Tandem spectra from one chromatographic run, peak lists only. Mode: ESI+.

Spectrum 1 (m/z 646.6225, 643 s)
158.9542: 6
176.0756: 4
200.9249: 4
200.9433: 5
204.0677: 4
216.8807: 5
226.9433: 5
277.0689: 4
308.9754: 5
374.1977: 4
511.3148: 4
644.5377: 6
644.6382: 9
646.6258: 100

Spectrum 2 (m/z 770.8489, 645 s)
158.9623: 18
226.9504: 100
227.9532: 3
294.9364: 12
362.9268: 12
430.9141: 6

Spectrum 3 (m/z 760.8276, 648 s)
105.0721: 5
107.0854: 6
158.9649: 14
184.0731: 12
200.9491: 15
216.9207: 61
217.0722: 6
218.8813: 5
218.9224: 12
226.9501: 100
352.9020: 14
430.9070: 5
472.9128: 6
537.3961: 5

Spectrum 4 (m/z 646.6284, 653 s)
158.9571: 11
226.9556: 16
587.5602: 5
644.6086: 8
646.6287: 100

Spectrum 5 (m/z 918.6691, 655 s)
158.9652: 45
226.9105: 16
226.9507: 100
227.9538: 8
270.9737: 8
294.9401: 10
430.9133: 9
446.9067: 7
850.4665: 10
850.6771: 91
851.4752: 7
851.5946: 10
851.6757: 39
852.7031: 8

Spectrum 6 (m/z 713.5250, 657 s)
176.0609: 8
193.9896: 5
216.9240: 13
226.9449: 23
248.0871: 5
328.2113: 6
374.8705: 7
527.0498: 5
645.5399: 100
646.4348: 6
646.5457: 22
646.9260: 5
647.5298: 6
648.5409: 5

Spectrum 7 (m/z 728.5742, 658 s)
135.0023: 7
158.9725: 8
226.9418: 13
270.9784: 16
326.9067: 7
452.7966: 7
660.4565: 8
660.5140: 9
660.5850: 100
661.5228: 13
661.5976: 30
662.5703: 10
685.4317: 51
686.4199: 19

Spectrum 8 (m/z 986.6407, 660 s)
158.9637: 29
226.9512: 100
294.9326: 10
362.9178: 12
430.9032: 11
566.8615: 8
850.5140: 11
850.5803: 14
850.6318: 18
850.6853: 76
851.4988: 9
851.6823: 52
852.6482: 8
983.6694: 8

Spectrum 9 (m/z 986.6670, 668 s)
135.0062: 7
158.9635: 33
226.9512: 100
227.9610: 7
243.9320: 4
270.9842: 5
294.9352: 12
362.9366: 8
474.9628: 4
850.4703: 4
850.6797: 44
851.6025: 5
851.6766: 21
852.6885: 7

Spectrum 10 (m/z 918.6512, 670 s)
158.9423: 10
158.9639: 21
200.9518: 14
226.9515: 100
270.9782: 12
271.9685: 6
294.9431: 11
362.9312: 11
430.9014: 7
850.5450: 10
850.6675: 88
851.5715: 6
851.6501: 22
852.6855: 10

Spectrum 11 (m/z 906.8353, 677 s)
158.9655: 10
226.9513: 100
227.9567: 4
294.9410: 10
362.9281: 46
363.9374: 3
430.8653: 7
430.9105: 35
498.8520: 4
498.9040: 8
566.8970: 4

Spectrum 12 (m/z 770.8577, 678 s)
158.9632: 15
226.9503: 100
294.9412: 6
362.9229: 11
430.9101: 6

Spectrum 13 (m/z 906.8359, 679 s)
158.9658: 16
200.9538: 4
226.9500: 100
227.9517: 3
294.9367: 17
362.8401: 4
362.9268: 44
430.9122: 30
498.8972: 15
566.8681: 6
566.9031: 6

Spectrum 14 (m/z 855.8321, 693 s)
158.9626: 21
200.9448: 13
226.9215: 16
226.9520: 100
243.9372: 15
270.9808: 11
294.9354: 8
308.9504: 7
311.0067: 10
312.0374: 6
362.9275: 21
379.9215: 9
430.9165: 7
447.9003: 7

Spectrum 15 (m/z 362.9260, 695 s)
158.0184: 6
158.9657: 100
178.9782: 6
226.9507: 28
234.0148: 5
247.9529: 6
361.1282: 11

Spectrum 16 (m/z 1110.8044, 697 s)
158.9639: 16
226.9522: 100
294.9329: 15
362.9257: 80
430.9126: 61
431.9184: 11
498.9070: 44
566.8899: 22
634.8839: 10
702.8070: 6
702.8787: 16
704.8553: 6
770.8349: 14
839.8282: 7

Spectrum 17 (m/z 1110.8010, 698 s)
158.9653: 9
226.9517: 84
243.9467: 8
294.9230: 11
362.8796: 13
362.9206: 80
430.9175: 100
498.9004: 58
499.9049: 10
566.8862: 26
634.8828: 25
702.8624: 20
770.8659: 13
838.8458: 9

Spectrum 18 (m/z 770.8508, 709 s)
158.9632: 23
226.9513: 100
227.9568: 4
294.9366: 8
362.9256: 16
430.9112: 6

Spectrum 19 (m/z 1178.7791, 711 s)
158.9642: 18
226.9504: 76
294.9363: 11
362.9312: 43
430.9110: 100
431.9308: 11
498.8989: 64
499.8941: 12
566.8929: 63
634.8765: 26
702.8641: 25
703.8774: 10
770.8282: 14
838.8099: 8

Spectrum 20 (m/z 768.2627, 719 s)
158.9642: 9
226.9497: 100
294.9385: 18
362.9245: 31
430.9107: 29
498.9095: 6

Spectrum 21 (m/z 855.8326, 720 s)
158.9635: 10
176.0624: 9
200.9539: 5
226.9178: 12
226.9511: 100
243.9198: 8
243.9413: 8
270.9727: 12
294.9160: 7
311.9214: 5
362.9236: 16
396.9099: 5
430.9148: 7
447.8976: 9

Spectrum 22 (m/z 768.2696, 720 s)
158.9629: 6
226.9503: 100
227.9553: 3
294.9333: 10
362.9214: 31
363.9184: 3
430.9082: 19
498.8889: 5

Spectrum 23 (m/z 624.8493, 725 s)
158.9633: 22
216.9184: 21
218.9194: 17
226.9520: 31
270.9868: 6
362.9169: 6
393.9791: 8
413.9605: 8
476.0020: 9
539.9930: 10
557.9786: 8
558.0283: 16
622.0331: 100
623.0266: 19

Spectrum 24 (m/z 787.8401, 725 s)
107.9700: 7
158.9639: 22
175.9528: 10
200.9556: 11
226.9501: 100
243.9406: 35
294.9402: 12
311.9275: 9
312.0442: 6
313.0372: 7
362.9195: 11
379.9166: 15
447.9091: 8
785.6521: 7

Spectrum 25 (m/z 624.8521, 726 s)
158.9609: 10
200.9515: 9
216.9218: 28
218.9268: 5
226.9517: 45
227.9609: 5
455.9771: 6
477.9922: 9
539.9981: 14
558.0223: 9
560.2648: 5
621.9022: 5
622.0349: 100
623.0369: 24

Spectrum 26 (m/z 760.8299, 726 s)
135.0025: 10
158.9601: 14
184.0671: 18
200.9506: 23
216.9231: 75
218.9198: 16
226.8985: 9
226.9503: 100
270.9775: 8
284.9081: 10
294.9412: 8
352.8987: 19
362.9209: 9
420.8920: 11

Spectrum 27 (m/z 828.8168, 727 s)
158.9620: 8
184.0680: 6
200.9505: 16
216.9154: 43
218.9226: 13
226.9541: 100
227.9454: 9
294.9375: 18
336.9155: 6
352.8966: 19
354.9098: 6
362.9323: 7
420.8894: 14
689.6289: 10

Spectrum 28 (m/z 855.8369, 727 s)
158.9626: 16
200.9477: 8
218.9222: 6
226.8761: 6
226.9508: 100
243.9407: 19
294.9258: 5
310.9263: 8
362.8965: 8
362.9333: 24
378.9193: 12
379.9057: 12
380.9390: 6
447.8893: 12

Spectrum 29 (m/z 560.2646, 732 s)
158.9621: 17
200.9232: 3
200.9535: 6
216.9243: 7
218.9158: 3
221.9214: 4
222.9836: 3
226.9505: 8
272.8978: 3
289.9065: 7
290.9061: 3
291.8777: 4
558.2546: 4
560.2621: 100

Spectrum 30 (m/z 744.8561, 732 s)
158.9617: 17
200.9524: 100
226.9493: 30
243.9379: 7
268.9303: 6
270.9818: 6
336.9277: 80
362.9287: 13
378.9164: 7
404.9139: 30
447.8887: 7
472.9103: 21
540.8265: 6
608.8726: 6

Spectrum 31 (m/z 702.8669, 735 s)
158.9642: 22
184.0719: 6
226.9506: 100
227.9518: 5
294.9388: 3
362.9261: 11
430.9171: 5

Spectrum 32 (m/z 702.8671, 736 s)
158.9643: 19
184.0726: 12
226.9509: 100
227.9548: 4
294.9387: 4
362.9233: 11
430.9121: 5

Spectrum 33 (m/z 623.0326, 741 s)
331.9520: 21
351.9586: 14
391.9739: 9
393.9734: 30
413.9785: 11
415.9729: 15
455.9897: 28
457.9881: 10
476.0089: 19
477.9857: 32
540.0074: 87
541.0064: 16
558.0154: 40
623.0314: 100

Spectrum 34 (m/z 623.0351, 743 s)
267.9392: 7
331.9578: 12
351.9638: 9
393.9719: 23
413.9748: 21
415.9763: 15
455.9810: 19
475.9920: 28
477.9891: 43
478.9828: 7
540.0079: 89
541.0094: 12
558.0142: 37
623.0284: 100

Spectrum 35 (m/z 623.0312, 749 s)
289.9411: 7
331.9518: 16
351.9589: 11
393.9709: 20
413.9745: 14
415.9712: 14
455.9832: 20
457.9803: 6
475.9932: 24
477.9901: 43
540.0063: 100
541.0032: 14
558.0189: 37
623.0320: 85

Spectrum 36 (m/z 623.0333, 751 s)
289.9433: 7
331.9529: 14
351.9562: 7
393.9696: 24
413.9776: 17
415.9744: 15
455.9886: 19
457.9850: 7
475.9943: 22
477.9890: 41
540.0051: 100
541.0124: 11
558.0168: 34
623.0330: 100

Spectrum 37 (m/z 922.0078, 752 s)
257.0002: 5
274.0958: 6
301.1265: 7
303.1576: 5
551.3696: 5
622.0059: 5
622.0367: 7
705.8947: 5
762.1287: 5
789.9495: 5
922.0143: 100

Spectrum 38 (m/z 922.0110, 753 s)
226.8868: 6
230.8893: 4
280.9178: 4
301.1225: 5
301.1473: 8
302.1388: 5
437.9637: 4
462.1317: 4
543.9640: 4
622.0237: 5
627.5281: 4
789.9963: 4
869.2451: 4
922.0166: 100

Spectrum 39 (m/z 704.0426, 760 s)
271.9636: 6
500.2240: 6
551.7698: 6
582.0242: 6
601.9948: 7
605.1344: 7
622.0042: 12
644.0148: 100
645.0185: 11

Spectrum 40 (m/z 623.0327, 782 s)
289.9443: 6
331.9498: 10
351.9605: 10
393.9693: 28
413.9769: 16
415.9704: 15
455.9874: 21
457.9843: 7
475.9922: 25
477.9899: 43
540.0048: 100
541.0056: 11
558.0184: 33
623.0323: 95

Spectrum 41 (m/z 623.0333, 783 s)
289.9458: 8
331.9537: 13
351.9587: 9
393.9720: 25
413.9767: 15
415.9707: 14
455.9869: 24
475.9952: 26
477.9876: 41
478.9871: 8
540.0063: 100
541.0109: 13
558.0182: 37
623.0336: 93

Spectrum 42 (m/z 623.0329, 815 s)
289.9412: 7
331.9512: 15
351.9597: 10
393.9701: 26
413.9770: 16
415.9713: 15
455.9876: 24
457.9828: 6
475.9929: 25
477.9876: 41
540.0057: 97
541.0098: 12
558.0195: 38
623.0320: 100

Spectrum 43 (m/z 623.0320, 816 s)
289.9423: 7
331.9528: 12
351.9596: 10
393.9707: 23
413.9761: 14
415.9720: 15
455.9857: 18
457.9810: 7
475.9938: 23
477.9890: 38
540.0053: 100
541.0103: 13
558.0157: 34
623.0318: 88

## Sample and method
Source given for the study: animalia
Instrument: maXis
Preparation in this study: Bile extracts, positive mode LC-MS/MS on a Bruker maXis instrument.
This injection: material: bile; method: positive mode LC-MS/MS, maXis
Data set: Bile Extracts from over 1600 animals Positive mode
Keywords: Bile Acids, Animals, Bile Salts
Accession: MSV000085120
